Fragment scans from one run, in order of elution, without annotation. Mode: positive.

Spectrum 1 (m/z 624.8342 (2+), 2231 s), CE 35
316.123,9% 461.398,6% 467.527,18% 532.118,13%
540.881,79% 541.540,52% 589.664,34% 607.317,7%
608.465,7% 616.131,55% 617.094,5% 708.362,4%
836.705,4% 915.600,9% 933.599,100% 934.592,41%
935.632,8% 973.586,6% 974.540,4% 1080.608,20%
1081.528,11% 1102.594,5%

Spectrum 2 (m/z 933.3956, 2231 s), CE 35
424.359,5% 553.385,21% 554.495,5% 609.272,6%
636.362,21% 637.358,7% 651.304,27% 652.351,6%
654.422,59% 655.420,19% 689.347,6% 707.294,5%
734.331,29% 735.294,10% 752.361,26% 753.325,9%
817.459,29% 818.490,16% 835.494,100% 836.480,45%
915.411,97% 916.390,40%

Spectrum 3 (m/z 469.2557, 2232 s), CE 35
156.994,7% 217.065,4% 245.211,6% 259.238,14%
276.332,11% 287.222,15% 304.204,49% 305.303,12%
313.234,4% 322.307,37% 410.245,5% 433.277,12%
451.525,10% 452.336,100%

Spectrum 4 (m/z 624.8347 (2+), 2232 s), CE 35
316.215,8% 461.351,6% 467.548,23% 532.248,16%
540.943,72% 541.638,48% 560.809,4% 589.680,38%
590.471,5% 608.446,6% 616.103,63% 707.489,6%
836.521,8% 915.630,6% 916.646,6% 933.566,100%
934.607,44% 935.681,10% 973.626,8% 1080.638,17%
1081.679,11% 1102.539,5%

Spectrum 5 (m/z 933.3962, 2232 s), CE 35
424.302,7% 526.212,8% 553.280,26% 554.328,12%
609.278,7% 610.382,7% 636.395,25% 637.384,16%
651.299,29% 652.277,13% 654.395,58% 655.474,42%
734.308,34% 735.241,18% 752.329,36% 753.356,16%
817.430,31% 818.503,33% 835.496,100% 836.469,100%
915.400,90% 916.391,77%

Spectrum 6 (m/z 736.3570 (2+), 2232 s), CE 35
263.177,19% 382.336,5% 555.132,8% 564.104,29%
591.427,5% 605.588,24% 621.635,23% 622.423,6%
641.482,20% 642.545,6% 663.662,5% 727.624,17%
756.462,7% 831.300,17% 884.530,5% 959.560,5%
997.464,5% 1072.584,20% 1073.630,11% 1209.640,100%
1210.636,54% 1211.559,11%

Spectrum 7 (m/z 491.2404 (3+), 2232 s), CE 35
203.059,4% 231.066,10% 263.111,5% 442.506,2%
465.174,5% 476.372,2% 479.651,8% 564.091,8%
591.540,4% 596.625,5% 605.574,12% 612.812,3%
621.466,100% 622.103,64% 686.200,14% 687.019,2%
979.582,5%

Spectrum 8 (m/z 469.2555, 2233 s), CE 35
157.047,6% 217.145,3% 245.209,6% 259.254,10%
276.269,10% 287.237,13% 304.181,44% 305.237,9%
313.232,4% 322.214,37% 410.398,3% 433.360,14%
451.318,8% 452.355,100%

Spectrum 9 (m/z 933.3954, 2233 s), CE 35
553.368,26% 554.453,13% 609.312,7% 610.460,7%
636.372,25% 637.414,17% 651.287,29% 652.332,11%
654.378,70% 655.492,37% 689.303,6% 734.278,38%
735.327,16% 752.337,30% 753.251,15% 759.566,6%
817.441,30% 818.440,29% 835.482,100% 836.537,87%
915.356,88% 916.396,82%

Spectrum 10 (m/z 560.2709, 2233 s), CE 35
245.123,59% 246.142,45% 247.181,9% 316.136,15%
317.296,18% 318.274,5% 375.300,2% 392.238,46%
393.236,100% 394.221,22% 414.337,5% 490.254,2%
543.367,11% 544.413,5%

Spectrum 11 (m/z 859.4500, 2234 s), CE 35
397.271,3% 497.280,3% 498.363,5% 594.286,2%
595.303,4% 610.380,2% 611.392,7% 612.401,11%
613.504,3% 643.501,16% 644.409,44% 645.384,100%
646.411,36% 693.497,3% 694.402,5% 709.802,3%
710.680,7% 711.445,20% 712.479,9% 840.457,2%

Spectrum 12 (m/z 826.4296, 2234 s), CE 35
325.318,16% 422.184,14% 462.282,12% 479.097,11%
484.345,14% 502.374,100% 507.445,20% 518.234,20%
535.460,43% 575.401,19% 585.380,10% 592.489,31%
598.316,19% 616.409,60% 661.437,37% 678.938,11%
713.392,69% 729.651,10% 790.571,10% 791.546,9%
808.469,75% 809.490,26%

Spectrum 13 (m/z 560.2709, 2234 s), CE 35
245.105,55% 246.072,42% 247.145,9% 316.157,12%
317.242,23% 318.189,3% 392.223,41% 393.249,100%
394.284,25% 414.205,4% 490.266,4% 543.327,11%
544.335,4%

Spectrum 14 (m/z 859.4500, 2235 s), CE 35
497.353,3% 498.299,5% 595.329,3% 610.573,3%
611.519,6% 612.439,10% 643.433,15% 644.410,44%
645.395,100% 646.482,17% 693.340,2% 694.367,6%
709.321,3% 710.419,6% 711.414,23% 712.335,4%
840.400,2%

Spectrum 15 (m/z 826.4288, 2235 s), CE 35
325.292,12% 405.194,10% 422.256,11% 462.344,7%
484.245,9% 502.388,100% 507.338,20% 518.322,10%
535.355,42% 575.437,10% 585.294,9% 592.355,17%
598.506,7% 616.383,41% 644.323,8% 661.387,27%
662.368,12% 679.408,16% 713.442,43% 729.623,11%
808.474,67% 809.523,21%

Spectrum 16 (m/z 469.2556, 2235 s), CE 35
139.997,2% 157.054,8% 217.159,3% 245.196,8%
259.194,14% 260.285,2% 276.299,10% 287.188,15%
288.219,3% 304.279,60% 305.254,21% 306.221,2%
313.163,4% 322.246,41% 323.271,9% 410.323,4%
433.406,13% 434.344,5% 451.472,12% 452.367,100%
453.457,34%

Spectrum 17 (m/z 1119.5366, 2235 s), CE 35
469.369,29% 506.358,23% 593.559,33% 611.567,28%
629.756,45% 640.250,27% 647.953,25% 759.063,32%
794.270,29% 816.621,32% 833.379,45% 851.442,59%
909.959,51% 927.490,23% 944.700,37% 958.486,26%
1017.962,29% 1052.474,47% 1055.278,100% 1082.989,71%
1100.650,93% 1101.594,59%

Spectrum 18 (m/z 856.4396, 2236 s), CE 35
397.251,4% 496.330,5% 593.431,3% 610.347,11%
643.353,100% 692.472,5% 709.444,18%

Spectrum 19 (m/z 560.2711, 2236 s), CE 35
245.120,65% 246.141,36% 247.147,5% 316.156,13%
317.224,23% 392.240,51% 393.254,100% 394.309,19%
414.344,5% 490.207,6% 543.248,16% 544.257,4%

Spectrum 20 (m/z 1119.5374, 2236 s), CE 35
318.301,15% 560.369,19% 599.234,24% 793.478,34%
850.764,65% 906.363,32% 936.603,19% 938.195,20%
961.073,32% 972.210,20% 1020.745,37% 1029.726,16%
1032.490,34% 1046.301,100% 1052.578,25% 1058.161,20%
1061.320,32% 1062.464,31% 1081.000,27% 1100.570,96%
1101.644,82% 1107.634,37%

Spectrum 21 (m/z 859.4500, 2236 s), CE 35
497.413,4% 498.324,4% 499.354,2% 595.304,3%
610.455,2% 611.353,6% 612.380,10% 613.406,3%
643.394,16% 644.394,47% 645.402,100% 646.409,43%
693.412,3% 694.404,7% 695.327,2% 709.642,3%
710.433,8% 711.457,19% 712.450,11% 840.398,2%
841.458,3%

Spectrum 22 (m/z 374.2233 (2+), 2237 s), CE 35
132.047,7% 247.234,4% 292.185,25% 294.879,5%
300.130,8% 308.728,33% 309.384,7% 351.252,7%
357.089,37% 365.685,98% 366.364,8% 391.273,15%
456.333,61% 457.281,4% 502.405,8% 584.396,9%
599.489,3% 616.391,100% 617.381,12% 630.469,6%
631.341,4% 634.476,4%

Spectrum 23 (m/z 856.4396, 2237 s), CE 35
397.280,3% 496.325,5% 593.267,3% 610.376,11%
643.360,100% 692.492,4% 709.391,19%

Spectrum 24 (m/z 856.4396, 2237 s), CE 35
397.339,2% 496.349,4% 593.371,2% 610.343,11%
611.373,3% 643.376,100% 644.481,28% 692.377,5%
709.449,18% 710.478,6%

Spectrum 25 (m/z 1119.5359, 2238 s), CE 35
406.087,21% 593.444,22% 599.442,17% 611.384,19%
658.035,21% 688.400,13% 713.459,29% 793.713,19%
823.593,27% 850.574,52% 851.708,18% 876.637,18%
910.857,15% 937.652,16% 945.846,17% 962.863,35%
971.536,12% 991.749,15% 1087.088,100% 1100.603,15%
1101.682,18% 1102.617,37%

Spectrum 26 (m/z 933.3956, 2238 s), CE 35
424.267,4% 522.147,3% 526.211,3% 553.426,19%
591.254,2% 609.421,4% 636.368,20% 651.391,19%
654.473,47% 689.242,5% 707.312,4% 734.379,27%
752.274,25% 758.518,17% 759.591,8% 799.425,4%
817.421,32% 835.475,100% 897.473,3% 915.353,79%
916.299,3%

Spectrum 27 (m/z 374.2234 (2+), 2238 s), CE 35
132.028,8% 247.176,4% 292.272,25% 294.792,5%
300.121,8% 308.750,33% 351.321,9% 357.106,31%
365.662,85% 366.278,8% 391.351,12% 456.316,61%
457.252,5% 488.407,3% 502.332,6% 584.558,7%
599.430,7% 616.361,100% 617.364,11% 630.436,6%
631.353,4% 634.426,4%

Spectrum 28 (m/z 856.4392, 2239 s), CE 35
397.313,3% 496.291,6% 593.272,4% 610.357,11%
643.365,100% 692.369,6% 709.424,18%

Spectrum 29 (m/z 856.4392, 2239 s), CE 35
397.280,2% 496.334,4% 497.377,2% 593.284,4%
610.397,12% 611.484,3% 643.359,100% 644.450,25%
692.388,6% 709.417,20% 710.504,6%

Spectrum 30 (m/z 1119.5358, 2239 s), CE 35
392.065,5% 419.332,3% 531.523,2% 560.344,100%
561.272,6% 643.685,5% 974.534,5% 987.467,3%
995.375,4% 1007.549,6% 1062.133,7% 1078.529,3%
1086.572,3%

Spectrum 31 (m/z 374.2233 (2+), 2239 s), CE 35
129.073,3% 132.052,8% 247.239,6% 292.305,32%
294.734,4% 300.131,9% 308.794,37% 351.412,11%
356.641,10% 357.267,28% 365.656,89% 366.328,8%
391.351,15% 456.363,65% 457.374,6% 488.454,3%
502.263,8% 584.407,8% 599.477,7% 616.420,100%
617.381,13% 630.475,6%

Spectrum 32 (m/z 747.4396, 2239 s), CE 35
226.070,6% 242.188,2% 340.313,4% 357.306,100%
391.353,10% 456.367,21% 616.383,8% 729.605,10%

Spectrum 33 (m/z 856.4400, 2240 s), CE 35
397.259,2% 496.303,4% 593.323,3% 610.402,12%
611.437,4% 643.389,100% 644.375,29% 692.378,4%
709.423,19% 710.510,7%

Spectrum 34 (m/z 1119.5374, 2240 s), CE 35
392.206,2% 560.388,100% 812.472,3% 934.315,2%
968.368,2% 988.839,2% 1038.568,3% 1058.591,3%
1064.584,3% 1087.051,8% 1087.928,8% 1093.164,3%
1093.942,4% 1101.710,7% 1102.624,4%

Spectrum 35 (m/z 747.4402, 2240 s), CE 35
226.089,9% 242.195,4% 260.193,2% 292.194,4%
340.324,5% 357.224,100% 391.378,9% 456.366,28%
616.551,8% 729.553,9% 730.442,2%

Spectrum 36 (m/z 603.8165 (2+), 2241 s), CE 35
244.138,22% 245.167,2% 516.949,4% 522.024,4%
530.787,9% 531.515,2% 586.294,3% 595.171,7%
720.771,4% 850.490,2% 945.511,6% 946.549,4%
963.540,100% 964.581,33%

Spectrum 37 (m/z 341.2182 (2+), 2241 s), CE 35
229.163,6% 267.228,4% 275.682,13% 284.277,31%
303.173,10% 309.654,4% 311.679,13% 318.180,11%
318.842,3% 323.522,14% 324.268,24% 332.564,100%
333.336,5% 436.330,9% 453.309,11% 470.299,5%
533.233,24% 550.492,5% 567.492,9%

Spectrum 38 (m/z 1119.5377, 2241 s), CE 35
392.352,3% 560.298,100% 1087.187,4%

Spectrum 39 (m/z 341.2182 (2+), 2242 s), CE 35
212.011,2% 229.080,8% 261.756,2% 267.113,7%
275.604,15% 284.230,33% 284.912,2% 303.247,12%
309.667,4% 311.636,15% 318.337,13% 323.433,11%
324.234,25% 332.566,100% 333.294,6% 436.171,10%
437.227,2% 453.290,10% 470.456,5% 533.208,26%
550.469,6% 567.388,7%

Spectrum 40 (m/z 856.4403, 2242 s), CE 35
397.296,2% 496.428,3% 497.387,3% 594.375,3%
610.389,4% 611.384,10% 612.379,3% 643.407,33%
644.402,100% 645.414,26% 693.405,5% 709.372,5%
710.396,21% 711.496,6% 839.468,2%

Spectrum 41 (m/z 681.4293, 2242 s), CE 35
322.371,3% 340.336,10% 435.399,13% 436.354,8%
453.304,100% 470.359,18% 567.438,3% 663.425,4%
664.363,3%

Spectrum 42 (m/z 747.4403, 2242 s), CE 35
226.130,8% 242.169,3% 340.225,6% 357.222,100%
391.356,8% 456.298,19% 616.381,6% 711.465,2%
729.502,8% 730.499,5%

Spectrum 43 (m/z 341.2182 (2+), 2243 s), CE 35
229.161,6% 267.111,5% 275.631,12% 284.228,30%
303.130,10% 309.559,4% 311.635,13% 318.305,12%
323.626,17% 324.341,19% 332.697,100% 436.229,9%
453.386,9% 470.405,4% 533.181,22% 550.377,4%
567.404,7%

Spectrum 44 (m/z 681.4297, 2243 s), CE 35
322.165,3% 323.233,2% 340.333,11% 435.370,13%
436.435,9% 453.346,100% 470.348,15% 567.546,2%
663.365,4% 664.488,4%

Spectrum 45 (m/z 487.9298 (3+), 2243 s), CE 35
168.984,2% 245.147,3% 316.189,4% 432.140,35%
458.753,4% 461.053,4% 464.554,90% 465.810,2%
525.622,3% 565.411,4% 574.132,68% 581.670,6%
639.145,11% 647.660,100% 648.529,4% 695.987,8%
696.652,9%

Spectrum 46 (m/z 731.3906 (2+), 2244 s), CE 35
542.404,7% 565.568,8% 574.069,48% 581.508,15%
616.176,24% 639.113,21% 647.415,28% 648.091,13%
656.471,15% 657.177,12% 665.616,100% 674.448,9%
695.937,7% 714.010,17% 722.977,49% 821.497,13%
920.727,6% 1014.607,10% 1129.744,12% 1146.688,28%
1147.686,13% 1230.669,7%

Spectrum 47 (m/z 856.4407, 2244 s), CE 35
397.257,3% 398.297,3% 496.330,2% 497.342,4%
498.372,3% 593.341,2% 594.340,2% 610.326,5%
611.361,11% 612.495,5% 643.571,50% 644.438,100%
645.436,53% 693.373,7% 694.395,2% 709.400,5%
710.480,23% 711.523,14% 839.626,2%

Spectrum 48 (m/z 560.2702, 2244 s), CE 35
245.074,61% 316.171,23% 392.218,100% 413.266,6%
489.318,3% 542.348,9%

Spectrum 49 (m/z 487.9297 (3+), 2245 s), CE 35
168.971,3% 316.317,3% 426.551,4% 432.079,35%
458.758,3% 461.234,3% 464.558,77% 565.706,5%
574.096,73% 581.568,2% 638.976,9% 647.656,100%
648.543,4% 665.692,2% 696.183,14%

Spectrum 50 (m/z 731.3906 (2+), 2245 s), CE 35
508.052,8% 565.389,8% 574.075,55% 615.979,16%
638.898,13% 639.573,9% 641.312,9% 647.638,43%
651.677,10% 656.611,28% 665.638,100% 674.390,9%
696.013,10% 713.957,16% 722.847,38% 788.455,8%
821.474,11% 1014.693,16% 1129.644,13% 1146.722,34%
1147.726,13% 1230.613,7%

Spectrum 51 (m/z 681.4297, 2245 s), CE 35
322.190,2% 340.235,10% 435.379,14% 436.342,6%
453.341,100% 470.388,17% 663.454,5% 664.410,3%

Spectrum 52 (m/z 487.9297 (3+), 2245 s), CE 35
168.981,3% 245.116,2% 316.131,5% 383.197,2%
426.601,4% 432.178,51% 458.758,5% 461.076,4%
464.610,100% 565.396,2% 566.004,2% 574.140,77%
574.978,9% 581.627,3% 638.998,8% 640.088,3%
647.659,100% 648.569,11% 665.760,2% 695.971,8%
696.677,5%

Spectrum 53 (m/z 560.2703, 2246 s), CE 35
245.057,57% 316.148,30% 392.324,100% 413.301,5%
489.232,5% 542.257,10%

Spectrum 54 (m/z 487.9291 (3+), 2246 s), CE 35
168.945,2% 245.093,2% 316.173,3% 426.424,3%
432.144,33% 450.125,3% 458.853,3% 460.947,3%
464.505,75% 465.413,3% 476.540,3% 525.689,4%
565.448,3% 574.109,71% 581.597,4% 639.083,6%
647.631,100% 648.503,4% 696.211,12%

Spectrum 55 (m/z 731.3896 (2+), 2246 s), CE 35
565.410,8% 574.065,54% 581.412,9% 616.102,30%
638.904,20% 639.506,7% 641.454,9% 647.708,44%
656.705,36% 665.641,100% 674.317,12% 696.051,8%
713.898,12% 714.516,10% 722.474,10% 723.187,42%
788.427,8% 821.544,16% 1014.580,15% 1129.615,15%
1146.725,33% 1147.671,12%

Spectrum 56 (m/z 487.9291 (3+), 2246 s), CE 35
168.900,3% 245.068,3% 316.105,4% 383.084,3%
426.380,4% 432.091,42% 432.769,7% 458.838,7%
461.022,4% 464.590,100% 476.623,4% 525.576,2%
565.674,4% 574.111,82% 575.006,10% 581.592,4%
639.139,11% 640.055,2% 641.349,2% 647.455,69%
648.134,55% 696.241,12%

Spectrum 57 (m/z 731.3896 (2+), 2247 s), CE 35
574.053,88% 581.568,18% 616.181,44% 638.877,18%
641.281,13% 647.657,88% 656.683,40% 657.456,13%
665.449,93% 666.103,78% 674.547,22% 696.169,12%
714.147,20% 722.884,100% 723.606,37% 788.477,11%
821.556,22% 1014.794,14% 1129.752,14% 1130.764,13%
1146.666,40% 1147.695,26%

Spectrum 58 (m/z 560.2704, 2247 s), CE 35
217.024,2% 245.165,61% 316.228,26% 392.215,100%
413.286,3% 489.291,5% 542.339,11%

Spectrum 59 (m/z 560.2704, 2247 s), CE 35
217.001,2% 245.109,62% 246.189,7% 316.214,22%
317.231,9% 392.245,100% 393.199,25% 413.321,4%
489.302,2% 542.250,8% 543.225,2%

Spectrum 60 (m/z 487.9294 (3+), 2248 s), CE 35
168.975,4% 245.082,4% 316.263,5% 426.523,3%
432.233,44% 459.056,7% 460.892,3% 464.616,84%
465.703,4% 476.675,2% 525.544,2% 565.628,7%
574.115,84% 574.989,8% 581.840,5% 638.901,4%
639.644,5% 647.651,100% 648.498,15% 688.160,2%
696.157,11% 697.114,3%

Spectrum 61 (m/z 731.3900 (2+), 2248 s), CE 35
508.374,8% 566.203,6% 574.123,38% 581.714,14%
615.875,9% 616.614,13% 639.068,14% 647.629,38%
656.721,27% 665.651,100% 666.604,8% 674.462,13%
696.088,8% 713.990,11% 722.881,57% 723.603,18%
821.525,10% 915.604,6% 1014.728,8% 1129.693,7%
1146.705,25% 1147.652,14%

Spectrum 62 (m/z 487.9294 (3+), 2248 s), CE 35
168.981,3% 316.074,4% 426.506,4% 432.226,46%
459.076,2% 461.081,4% 464.630,100% 476.691,2%
525.344,3% 565.579,4% 573.900,46% 574.552,41%
575.512,3% 639.178,8% 640.062,2% 647.459,55%
648.161,52% 649.085,5% 665.610,2% 666.539,3%
696.308,11% 697.088,3%

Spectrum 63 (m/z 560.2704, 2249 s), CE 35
217.202,3% 245.100,71% 246.173,6% 316.131,22%
317.230,6% 392.231,100% 393.210,20% 413.214,4%
489.215,3% 542.313,11% 543.243,4%

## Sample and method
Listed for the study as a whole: food metagenome, blank sample
Instrument: LTQ-FT (Thermo Fisher Scientific)
This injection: organism: food metagenome; food: Cheeses (processed)
Dataset: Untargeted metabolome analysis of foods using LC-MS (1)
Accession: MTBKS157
